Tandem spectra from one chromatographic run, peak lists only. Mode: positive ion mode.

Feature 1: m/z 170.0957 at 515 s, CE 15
-----
145.090   100
-----

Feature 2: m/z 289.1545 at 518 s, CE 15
-----
132.982   42
134.981   39
144.096   100
151.123   39
155.857   42
171.136   89
176.117   42
177.857   100
182.059   58
199.963   44
234.102   56
-----

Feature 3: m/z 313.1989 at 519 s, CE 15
-----
102.884   9
114.987   10
122.060   12
129.911   11
144.081   12
145.984   10
151.994   9
173.058   11
187.214   9
189.772   9
197.103   10
208.025   10
216.170   12
221.992   19
229.803   10
234.850   14
243.814   10
253.806   14
259.007   9
261.013   21
262.943   12
270.704   8
285.985   17
287.769   11
292.726   11
293.780   11
306.304   100
307.121   9
-----

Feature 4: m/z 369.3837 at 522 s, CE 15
-----
111.117   100
137.085   74
177.913   54
216.091   36
253.164   87
307.817   79
311.169   36
324.327   54
-----

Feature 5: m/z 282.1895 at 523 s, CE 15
-----
117.069   76
130.063   44
133.051   22
133.090   37
134.099   86
135.097   20
141.070   89
152.064   27
153.128   34
171.102   21
171.863   27
174.862   100
179.088   24
182.893   24
199.104   32
208.031   27
215.891   76
216.887   63
229.089   28
241.143   48
257.146   46
266.282   25
268.154   39
282.186   39
-----

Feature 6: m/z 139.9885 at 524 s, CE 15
-----
102.056   77
111.073   100
112.880   68
116.052   68
123.154   86
123.845   91
-----

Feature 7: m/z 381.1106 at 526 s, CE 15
-----
126.970   48
127.052   34
149.909   36
168.057   43
175.103   52
184.889   55
208.998   55
246.830   100
284.825   45
350.953   50
-----

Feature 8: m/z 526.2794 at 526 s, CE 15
-----
109.063   96
184.893   30
201.106   30
219.049   42
280.905   36
314.127   55
330.777   49
337.196   40
371.788   49
392.962   45
394.041   70
409.871   100
461.338   55
471.288   45
512.626   98
-----

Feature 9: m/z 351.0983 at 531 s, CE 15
-----
115.095   68
136.879   53
167.000   44
175.017   47
182.883   76
191.079   47
199.086   62
210.049   44
216.842   100
231.124   44
234.105   44
311.192   76
323.100   56
323.178   65
-----

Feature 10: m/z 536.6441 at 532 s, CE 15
-----
144.845   12
164.903   8
182.855   10
217.149   8
243.156   11
298.286   10
305.107   8
342.071   10
347.308   8
347.989   10
365.126   11
384.113   8
385.691   11
393.798   11
396.274   9
397.802   9
399.666   9
407.200   9
421.283   13
434.846   8
442.427   10
453.028   8
461.518   9
487.447   11
500.577   11
506.929   13
517.305   11
536.645   100
-----

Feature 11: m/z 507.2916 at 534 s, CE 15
-----
101.962   6
148.023   12
151.025   11
240.874   7
257.079   7
268.173   10
271.148   23
282.295   8
286.765   8
287.142   8
297.225   10
303.002   10
308.069   7
314.809   8
324.056   13
357.730   14
361.782   7
384.306   11
400.317   20
400.326   8
419.236   11
430.731   13
434.166   12
446.700   7
456.850   19
464.740   8
500.822   15
507.294   100
-----

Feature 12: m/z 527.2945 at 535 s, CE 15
-----
116.022   50
199.091   33
213.989   36
224.028   48
238.812   40
252.967   36
257.955   38
331.167   64
363.762   88
378.732   45
392.849   64
402.810   45
407.865   100
436.696   33
450.191   60
453.368   62
466.478   52
468.347   76
479.421   45
-----

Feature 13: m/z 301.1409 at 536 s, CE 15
-----
106.079   27
122.096   21
126.958   17
145.926   21
175.197   17
194.783   24
194.971   30
196.188   31
207.069   30
214.161   27
215.037   23
220.003   16
235.044   17
237.181   37
238.159   18
243.074   26
244.010   16
262.900   17
265.220   26
269.882   18
280.171   17
283.094   21
284.189   16
286.332   15
290.863   22
291.132   39
299.249   33
301.143   100
-----

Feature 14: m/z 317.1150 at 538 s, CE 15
-----
102.864   31
105.018   35
143.074   21
152.048   32
174.862   36
174.990   23
178.958   28
184.888   49
191.997   27
229.054   17
275.017   22
275.153   36
317.118   100
-----

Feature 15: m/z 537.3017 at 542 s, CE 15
-----
107.049   13
119.084   14
126.067   24
200.926   17
227.207   20
243.121   14
251.102   24
261.144   14
261.214   19
272.266   31
281.049   14
284.043   24
380.956   14
382.794   13
383.137   20
415.033   21
418.131   13
421.075   13
432.165   20
457.342   23
466.068   29
481.176   26
481.373   24
482.920   39
493.325   20
497.185   20
507.305   100
537.298   83
-----

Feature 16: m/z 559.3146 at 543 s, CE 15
-----
155.964   76
200.866   100
224.032   60
233.052   64
272.126   55
280.964   45
304.240   58
316.781   45
328.210   58
342.790   67
344.795   73
345.241   79
364.723   67
379.735   100
384.254   61
389.244   48
391.092   67
439.498   48
441.002   42
442.117   45
456.406   52
460.702   48
469.231   52
497.313   79
501.374   45
519.348   64
520.988   58
-----

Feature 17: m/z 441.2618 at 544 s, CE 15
-----
105.920   11
159.833   12
168.043   12
177.165   11
181.040   12
184.889   13
213.229   14
228.054   11
272.805   15
291.110   26
291.129   11
291.757   23
308.237   11
309.290   20
314.352   11
327.699   15
360.343   11
368.877   19
373.980   15
375.202   12
396.792   11
415.348   12
419.938   16
421.427   16
425.234   11
432.881   17
433.837   13
441.259   100
-----

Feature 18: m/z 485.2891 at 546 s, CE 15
-----
103.041   26
115.099   30
141.002   30
158.031   19
184.892   22
191.235   18
192.983   32
242.845   34
247.241   35
250.790   32
271.153   59
282.803   22
285.090   32
287.140   22
294.960   25
311.217   22
315.193   35
352.799   26
368.406   26
388.134   44
389.302   20
403.255   19
450.041   32
455.306   45
455.372   26
456.189   100
468.761   69
-----

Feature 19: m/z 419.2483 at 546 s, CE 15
-----
141.099   55
149.023   55
158.965   45
227.197   41
227.203   43
258.838   43
259.246   71
293.143   83
314.011   100
339.281   60
340.920   36
341.262   86
356.805   62
366.154   43
376.259   76
-----

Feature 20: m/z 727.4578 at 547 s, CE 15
-----
105.936   2
220.907   2
271.153   2
287.143   1
332.277   2
338.222   2
342.672   1
398.691   2
439.222   1
466.914   2
529.759   2
556.637   1
582.758   2
586.503   2
616.985   1
617.307   1
647.745   2
656.989   1
658.440   2
661.026   5
662.941   1
696.178   1
703.065   1
705.991   2
719.603   1
725.548   2
725.913   1
727.459   100
-----

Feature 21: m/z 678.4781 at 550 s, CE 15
-----
103.056   29
121.063   65
177.112   33
179.118   31
214.843   33
216.832   30
256.263   35
259.115   37
301.829   63
306.245   52
341.920   39
357.119   30
396.839   35
406.189   35
417.169   33
419.122   30
436.692   31
461.914   48
472.106   30
496.991   74
528.724   33
591.243   74
595.371   100
604.956   35
605.358   35
633.007   57
638.897   31
644.396   44
-----

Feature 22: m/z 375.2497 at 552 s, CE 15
-----
101.032   2
124.963   3
132.071   2
155.096   2
164.926   3
168.854   2
183.118   2
184.882   2
189.130   2
190.064   2
214.851   3
238.745   2
241.841   3
250.110   8
276.857   2
281.119   2
283.077   2
292.364   4
307.170   2
320.277   2
322.838   4
329.165   2
335.189   2
338.003   2
345.250   2
356.112   2
356.822   2
375.250   100
-----

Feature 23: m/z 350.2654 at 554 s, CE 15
-----
125.025   53
126.000   60
170.855   47
172.085   96
221.073   67
233.203   50
254.177   47
279.114   63
304.254   52
304.263   80
304.947   57
308.326   63
314.207   100
334.968   53
-----

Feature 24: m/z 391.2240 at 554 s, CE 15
-----
124.087   18
149.024   100
150.025   26
150.865   26
185.219   14
186.890   23
189.133   17
236.107   20
250.990   36
295.197   22
299.131   17
316.125   28
323.118   15
345.243   36
354.673   17
368.336   22
380.234   20
-----

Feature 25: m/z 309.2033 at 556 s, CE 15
-----
100.955   34
111.904   40
114.962   49
126.101   37
128.102   64
128.986   31
131.827   33
136.893   59
171.863   31
173.795   41
199.967   60
200.919   57
217.112   58
224.865   33
238.083   34
243.043   43
254.758   35
256.288   40
258.012   70
258.083   35
262.194   38
265.828   43
274.031   35
281.348   34
285.280   40
287.015   42
290.243   30
309.200   100
-----

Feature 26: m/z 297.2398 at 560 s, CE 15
-----
106.101   42
110.984   36
123.965   51
126.139   36
133.137   58
136.020   64
138.985   45
147.041   51
150.929   38
152.921   58
156.081   38
157.864   42
162.143   38
165.838   100
171.035   46
181.103   62
189.843   43
215.979   75
220.962   43
226.141   68
227.083   88
253.020   45
259.112   38
272.902   72
280.264   39
281.197   57
283.044   41
297.244   94
-----

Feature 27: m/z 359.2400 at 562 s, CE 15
-----
155.883   3
202.865   7
211.148   4
225.082   3
228.137   6
233.148   4
249.033   2
256.124   3
315.145   4
332.208   3
344.212   3
359.239   100
-----

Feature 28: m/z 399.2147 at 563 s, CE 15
-----
124.936   31
136.018   27
155.849   29
173.132   27
184.886   27
198.089   31
200.866   33
216.840   27
275.106   29
283.256   40
283.264   100
291.261   45
293.738   29
296.295   34
311.295   54
312.298   51
313.156   31
331.218   27
333.103   27
344.214   38
344.224   42
355.209   36
357.243   36
361.245   27
-----

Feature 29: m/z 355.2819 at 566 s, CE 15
-----
154.972   3
158.029   3
161.129   4
163.101   3
181.072   2
223.021   5
251.099   5
252.141   4
256.866   4
257.154   4
267.003   4
292.191   4
298.137   6
314.220   9
327.108   3
339.254   3
355.282   100
-----

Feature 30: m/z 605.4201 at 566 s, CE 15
-----
176.067   52
204.063   74
243.121   43
255.156   48
256.982   57
284.840   60
288.937   62
311.128   95
316.144   45
325.315   66
325.323   61
334.797   71
346.813   40
367.791   74
378.736   48
393.300   83
401.460   62
414.431   52
416.415   69
493.413   45
505.811   100
536.618   52
537.099   55
538.078   52
538.782   45
559.906   71
570.912   76
586.622   48
-----

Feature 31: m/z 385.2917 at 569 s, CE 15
-----
136.939   7
143.087   7
143.122   6
153.068   6
156.990   11
158.052   6
172.113   6
193.884   6
207.214   6
209.263   9
211.975   6
228.265   7
262.991   7
283.914   6
286.685   6
290.728   7
300.836   11
314.840   7
315.301   9
324.713   8
333.250   9
336.847   8
349.847   10
359.201   8
360.285   6
374.915   8
385.290   100
385.297   41
-----

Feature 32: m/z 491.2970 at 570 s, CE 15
-----
141.983   5
200.862   6
216.829   8
270.985   6
311.128   8
316.123   7
324.222   5
351.177   10
353.128   7
354.770   5
358.222   6
362.139   21
365.151   8
377.142   8
377.205   14
379.177   13
386.335   7
387.804   6
402.453   6
403.289   6
417.870   6
420.223   6
424.976   9
433.202   7
444.740   6
465.121   10
472.321   14
491.295   100
-----

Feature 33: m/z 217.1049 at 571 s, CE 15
-----
105.070   54
117.058   100
119.061   38
128.060   46
129.044   54
134.073   38
144.052   40
145.074   52
149.030   43
160.088   57
161.095   52
161.111   43
163.034   41
163.071   43
173.069   57
173.109   81
175.119   41
176.103   62
177.078   57
215.075   89
217.102   54
-----

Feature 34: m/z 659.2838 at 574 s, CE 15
-----
107.119   87
117.087   34
124.916   24
125.870   36
184.886   44
184.892   30
192.020   26
200.863   32
228.880   30
232.809   48
252.874   28
283.259   24
303.006   25
317.907   29
342.842   32
364.913   37
388.804   30
435.292   28
449.784   25
450.966   39
459.275   25
462.707   26
463.499   33
465.218   46
485.362   47
526.113   39
578.011   43
659.293   100
-----

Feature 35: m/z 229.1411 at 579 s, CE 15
-----
131.060   40
131.072   38
132.061   34
142.086   47
148.091   51
150.105   38
154.047   34
158.098   40
162.099   94
164.083   68
174.102   100
176.141   43
188.145   72
191.092   40
195.090   60
200.142   30
-----

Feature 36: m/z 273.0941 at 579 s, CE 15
-----
134.973   27
153.070   19
159.117   32
162.121   15
163.076   12
165.073   19
174.064   27
176.077   23
180.081   100
181.097   19
182.056   23
187.086   12
188.110   12
189.089   11
190.113   16
193.087   24
199.132   19
200.142   16
215.124   12
217.064   41
232.203   13
273.095   12
-----

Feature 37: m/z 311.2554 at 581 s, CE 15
-----
103.010   48
121.099   47
129.850   31
131.879   27
133.953   31
139.093   34
141.038   54
143.052   33
149.024   36
149.104   29
171.094   34
195.225   48
196.045   33
201.039   27
203.057   42
203.923   30
212.146   28
220.270   29
238.123   28
258.937   32
266.879   37
281.914   44
284.331   47
287.210   33
297.083   56
298.729   74
303.901   28
311.256   100
-----

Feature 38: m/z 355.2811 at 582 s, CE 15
-----
199.100   5
207.955   7
212.094   5
247.235   6
256.207   5
285.113   13
306.692   13
313.220   10
333.977   10
340.229   8
355.283   100
-----

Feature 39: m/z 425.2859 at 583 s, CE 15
-----
112.962   9
119.088   6
120.002   8
170.945   8
189.052   12
202.901   7
235.125   8
237.012   8
256.127   7
258.164   9
267.109   6
278.122   7
295.148   10
296.215   8
351.745   9
370.658   6
377.180   6
380.284   8
380.673   6
381.168   6
381.291   7
385.177   8
396.449   6
402.688   6
425.288   100
-----

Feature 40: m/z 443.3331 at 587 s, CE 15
-----
126.974   21
150.095   13
165.101   17
174.935   19
184.981   18
201.049   11
203.174   12
232.811   15
234.808   30
240.004   11
242.244   10
253.140   12
289.216   22
314.098   10
315.161   37
322.884   12
383.110   14
397.278   15
443.331   100
-----

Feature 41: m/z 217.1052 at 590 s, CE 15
-----
119.024   43
128.060   61
129.066   43
130.071   34
131.071   69
133.079   82
134.070   100
136.094   55
143.073   29
150.104   35
155.086   31
159.073   51
173.122   29
176.058   35
176.121   53
177.078   35
177.113   31
178.103   67
178.108   49
187.094   40
199.076   73
199.103   33
205.088   41
-----

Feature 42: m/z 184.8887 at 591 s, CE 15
-----
100.957   65
117.021   71
131.060   100
167.057   44
172.091   47
172.110   82
-----

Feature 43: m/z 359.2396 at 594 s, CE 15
-----
116.105   4
119.084   6
119.089   5
135.065   6
135.080   10
164.008   4
176.108   3
198.129   8
200.863   3
211.128   4
224.026   9
235.064   6
260.850   7
268.154   5
315.144   3
332.198   4
343.290   4
346.161   6
359.235   100
359.244   52
-----

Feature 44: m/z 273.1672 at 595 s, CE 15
-----
105.071   32
121.068   40
130.037   100
136.017   32
147.103   38
159.091   46
162.137   30
168.074   46
170.943   30
174.100   33
174.107   32
176.081   34
176.145   70
180.083   30
181.087   60
184.109   32
189.112   40
199.026   40
217.148   48
224.064   38
229.105   44
261.142   34
273.166   33
-----

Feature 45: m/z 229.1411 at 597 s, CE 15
-----
109.849   32
109.970   20
111.077   22
120.088   19
127.094   16
132.082   22
132.101   24
133.077   17
138.867   16
142.994   16
145.061   23
145.085   17
149.127   26
149.891   24
152.988   18
156.002   20
166.944   18
167.950   17
168.219   16
169.995   31
173.107   38
175.110   18
177.153   18
182.942   18
184.004   100
187.085   18
213.770   22
215.832   16
-----

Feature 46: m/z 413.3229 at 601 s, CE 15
-----
115.925   1
125.071   1
130.061   1
175.811   1
180.825   1
202.126   1
235.043   1
269.991   1
275.258   1
279.908   1
280.945   1
281.723   1
283.259   1
289.062   1
320.998   1
324.335   1
332.682   1
339.812   1
340.418   1
345.222   1
347.054   1
357.171   1
367.175   1
369.097   1
370.192   1
379.413   1
389.362   1
413.323   100
-----

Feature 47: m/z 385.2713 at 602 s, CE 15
-----
112.894   49
119.086   38
142.853   74
148.997   38
159.114   74
160.189   100
182.897   38
184.886   62
184.892   27
193.985   56
201.865   46
240.234   79
250.021   49
252.882   69
342.849   62
343.133   87
343.223   38
345.019   36
-----

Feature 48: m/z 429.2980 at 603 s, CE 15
-----
117.007   31
119.084   18
123.042   15
145.083   21
158.964   76
170.945   19
224.029   17
228.908   28
234.079   21
261.132   17
262.943   16
311.294   100
322.133   14
334.897   14
337.809   15
346.840   20
372.020   17
414.309   32
429.293   16
-----

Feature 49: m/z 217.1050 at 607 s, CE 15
-----
109.053   91
115.053   38
119.072   100
120.079   70
131.061   33
147.090   54
149.083   37
150.065   50
158.071   37
162.075   33
165.071   33
172.083   63
175.121   39
176.119   59
189.113   30
202.128   78
-----

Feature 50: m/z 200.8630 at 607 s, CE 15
-----
104.048   37
105.044   38
108.078   43
115.056   40
120.082   43
143.059   83
144.082   48
147.092   100
153.060   57
158.106   98
159.055   52
161.095   38
161.110   40
162.103   58
168.071   48
170.072   45
171.103   48
172.072   38
173.107   38
184.089   48
185.095   38
188.086   65
-----

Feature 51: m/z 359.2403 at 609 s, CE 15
-----
100.933   7
113.883   6
116.942   7
127.062   8
130.067   5
142.829   7
159.088   7
165.043   5
172.953   8
175.137   8
179.784   6
185.996   8
196.231   5
210.057   7
223.994   5
227.153   5
233.259   6
236.088   5
264.013   6
273.150   9
284.959   7
296.163   5
309.740   5
319.903   9
341.775   5
345.763   6
349.660   9
359.240   100
-----

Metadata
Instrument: Waters SYNAPT G2-S
